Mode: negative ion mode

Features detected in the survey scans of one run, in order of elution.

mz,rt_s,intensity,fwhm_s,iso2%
635.407,942,1.8e1,6,-
113.928,942,1.7e1,21,-
114.937,942,1.7e1,12,-
637.154,942,1.4e1,6,-
872.470,943,1.5e1,16,-
182.990,943,1.2e1,8,-
425.105,943,9.1e0,10,-
148.901,943,8.1e0,7,-
353.198,944,1.1e1,16,-
258.808,945,1.3e1,7,-
356.154,945,8.1e0,7,-
239.866,945,7.1e0,8,-
613.384,946,1.9e1,6,-
949.529,946,8.1e0,7,-
913.542,946,7.4e0,7,-
734.468,946,7.1e0,7,-
714.515,947,1.4e1,7,-
789.424,947,1.0e1,12,-
848.489,947,9.1e0,7,-
802.545,948,2.1e1,20,-
240.865,948,1.9e1,8,-
740.497,948,1.7e1,8,-
125.897,948,1.0e1,21,-
144.925,948,7.1e0,8,-
927.200,949,1.0e1,10,-
176.846,950,1.8e1,9,-
100.969,950,1.6e1,4,-
709.530,950,6.2e0,8,-
102.935,950,6.1e0,10,-
156.894,951,2.4e1,12,-
774.485,951,1.7e1,8,-
689.455,951,1.5e1,14,-
234.819,951,1.3e1,10,-
145.899,951,1.0e1,26,-
898.506,951,7.9e0,8,-
279.229,952,2.0e1,21,-
961.618,952,1.2e1,4,-
805.207,952,9.1e0,8,-
790.505,953,1.4e1,5,-
293.173,953,1.2e1,7,-
161.889,954,1.9e1,24,-
114.935,954,1.3e1,8,-
775.469,954,7.1e0,17,-
216.847,955,1.3e1,10,-
158.888,956,1.4e1,8,-
691.531,956,6.7e0,6,-
714.180,957,1.9e1,11,-
708.458,957,7.1e0,7,-
816.497,958,1.9e1,9,-
715.167,958,1.4e1,6,-
383.707,959,1.1e1,12,-
425.359,959,1.0e1,10,-
236.817,959,8.7e0,8,-
184.887,959,7.0e0,10,-
355.154,960,6.1e0,11,-
136.889,961,1.9e1,11,-
790.470,961,1.5e1,6,-
102.930,961,1.0e1,7,-
167.877,962,1.2e1,21,-
100.968,962,1.0e1,6,-
256.823,962,9.8e0,16,-
927.218,962,9.1e0,7,-
695.453,963,8.1e0,9,-
802.554,965,8.2e0,8,-
816.484,966,2.3e1,8,-
789.201,966,1.9e1,7,-
202.855,966,8.6e0,9,-
159.892,967,2.2e1,12,-
158.892,967,2.1e1,18,-
180.844,967,1.9e1,9,-
240.868,967,1.1e1,14,-
220.821,967,5.1e0,8,-
174.857,968,7.1e0,4,-
448.249,968,7.1e0,12,-
219.979,969,1.1e1,8,-
148.899,969,7.1e0,6,-
159.889,970,2.2e1,9,-
169.877,970,1.4e1,14,-
245.814,970,7.1e0,8,-
132.923,971,9.1e0,14,-
714.537,973,2.1e1,4,-
164.895,973,1.8e1,23,-
118.927,973,1.4e1,33,-
800.520,973,1.3e1,5,-
691.508,974,8.3e0,9,-
143.893,974,8.1e0,10,-
327.198,974,3.0e0,9,-
144.880,975,1.8e1,25,-
198.861,975,9.8e0,6,-
133.916,975,5.1e0,6,-
182.988,976,1.9e1,10,-
236.821,976,1.2e1,11,-
262.811,977,9.2e0,9,-
232.825,977,4.1e0,11,-
118.899,977,4.1e0,9,-
184.864,978,2.1e1,6,-
926.214,979,2.1e1,15,-
694.438,979,8.6e0,12,-
197.855,979,6.1e0,8,-
143.899,981,7.1e0,9,-
178.888,981,3.0e0,8,-
815.499,982,2.4e1,12,-
714.168,982,2.2e1,18,-
397.224,982,1.7e1,30,-
385.704,982,1.3e1,9,-
114.933,982,1.1e1,22,-
398.221,982,5.1e0,7,-
425.360,983,1.9e1,5,-
102.933,983,1.2e1,14,-
243.812,983,8.8e0,10,-
135.897,983,6.1e0,9,-
190.886,983,5.1e0,6,-
299.769,984,1.4e1,8,-
146.897,984,1.2e1,16,-
335.742,984,3.0e0,5,-
184.860,985,2.0e1,14,-
236.812,985,9.1e0,5,-
1001.247,986,1.3e1,10,-
163.882,986,4.1e0,9,-
182.984,988,2.4e1,25,-
218.824,988,1.5e1,11,-
240.823,988,8.1e0,12,-
421.225,988,8.1e0,6,-
926.218,989,1.7e1,5,-
384.705,989,1.7e1,6,-
169.876,989,1.0e1,9,-
714.175,990,1.6e1,18,-
180.848,990,1.4e1,10,-
198.865,990,1.0e1,8,-
691.531,990,1.0e1,8,-
655.438,990,4.1e0,12,-
168.986,990,3.0e0,8,-
219.980,992,8.1e0,12,-
182.861,992,5.1e0,10,-
182.989,993,2.3e1,12,-
234.816,993,2.1e1,14,-
144.888,993,1.8e1,5,-
669.464,993,1.7e1,6,-
132.922,993,1.1e1,8,-
484.633,993,6.1e0,10,-
709.373,994,6.1e0,4,-
1002.262,995,6.1e0,24,-
159.892,996,1.4e1,34,-
114.932,996,1.0e1,17,-
100.971,996,5.1e0,7,-
176.842,997,1.8e1,13,-
299.770,997,1.2e1,9,-
216.855,997,1.2e1,14,-
399.690,997,8.2e0,10,-
164.890,997,8.1e0,21,-
258.979,997,4.1e0,10,-
1003.245,997,3.0e0,10,-
398.231,998,1.0e1,16,-
134.896,1001,1.3e1,9,-
144.882,1001,1.2e1,7,-
262.785,1001,4.1e0,8,-
161.898,1002,1.0e1,12,-
326.180,1002,6.1e0,11,-
148.901,1003,3.7e0,10,-
384.707,1004,2.0e1,13,-
125.927,1004,8.1e0,19,-
243.822,1004,7.1e0,6,-
169.875,1005,1.3e1,7,-
167.875,1005,1.2e1,16,-
568.971,1005,6.1e0,8,-
182.859,1005,4.1e0,8,-
811.175,1006,4.1e0,8,-
198.865,1008,1.1e1,11,-
144.919,1008,8.0e0,9,-
638.141,1008,7.1e0,15,-
613.391,1008,5.1e0,15,-
167.878,1009,8.1e0,7,-
681.501,1009,5.8e0,13,-
113.989,1009,4.1e0,8,-
502.155,1010,5.1e0,8,-
485.279,1011,2.1e1,24,-
265.141,1011,6.1e0,6,-
121.027,1012,3.0e0,6,-
202.858,1013,1.3e1,7,-
670.474,1014,4.1e0,5,-
180.838,1015,1.2e1,9,-
102.937,1015,9.1e0,6,-
130.992,1016,4.1e0,10,-
573.285,1017,1.8e1,3,-
789.215,1017,1.0e1,12,-
425.360,1017,4.1e0,11,-
123.899,1018,3.0e0,6,-
162.891,1019,2.1e1,12,-
169.877,1019,1.5e1,12,-
159.888,1019,1.5e1,14,-
167.879,1019,1.4e1,5,-
160.891,1019,1.3e1,14,-
178.841,1020,2.1e1,17,-
161.891,1020,1.5e1,14,-
398.230,1020,1.4e1,10,-
132.924,1020,1.1e1,27,-
156.893,1020,1.0e1,5,-
465.313,1020,8.1e0,8,-
158.892,1021,1.3e1,6,-
102.931,1021,7.1e0,7,-
